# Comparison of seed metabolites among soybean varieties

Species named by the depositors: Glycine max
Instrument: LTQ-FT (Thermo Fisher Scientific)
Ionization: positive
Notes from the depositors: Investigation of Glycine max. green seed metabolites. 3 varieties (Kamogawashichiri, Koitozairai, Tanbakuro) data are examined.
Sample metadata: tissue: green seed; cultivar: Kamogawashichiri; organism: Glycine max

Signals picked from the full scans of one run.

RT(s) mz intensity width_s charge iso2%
2810 609.294 2.4e3 132 - -
2810 1140.702 1.9e3 53 - -
2810 551.352 1.6e3 50 - -
2810 378.045 1.3e3 72 - -
2810 609.269 1.1e3 14 - -
2810 1102.782 1.0e3 22 - -
2810 1119.815 9.5e2 45 - -
2810 1118.577 8.6e2 31 - -
2813 540.947 2.8e3 74 - -
2813 236.184 2.5e3 8 - -
2813 1124.762 1.5e3 31 - -
2813 1118.647 1.3e3 63 - -
2813 1146.757 1.3e3 25 - -
2813 559.343 9.6e2 44 - -
2813 810.942 9.6e2 72 - -
2813 810.873 9.4e2 36 - -
2816 377.041 2.0e3 106 1 -
2816 1101.610 1.4e3 198 - -
2818 551.854 1.5e3 79 - -
2818 626.279 8.7e2 75 - -
2821 811.418 3.7e3 89 - -
2821 1119.829 9.3e2 20 - -
2821 724.422 9.0e2 75 - -
2824 235.177 2.4e3 53 - -
2824 378.016 2.1e3 22 - -
2824 1139.785 8.6e2 25 1 -
2827 376.019 1.9e3 69 - -
2827 810.460 8.4e2 89 - -
2835 1102.538 1.1e3 59 - -
2835 1124.784 9.4e2 30 - -
2838 1124.710 3.1e3 36 - -
2838 709.472 2.1e3 29 - -
2838 609.269 1.3e3 22 - -
2838 1118.857 1.1e3 47 - -
2838 1118.599 7.6e2 93 1 -
2841 709.481 3.4e3 102 - -
2841 1135.751 1.7e3 24 - -
2841 707.490 1.0e3 146 - -
2841 1102.581 9.3e2 73 - -
2843 599.409 2.3e3 35 - -
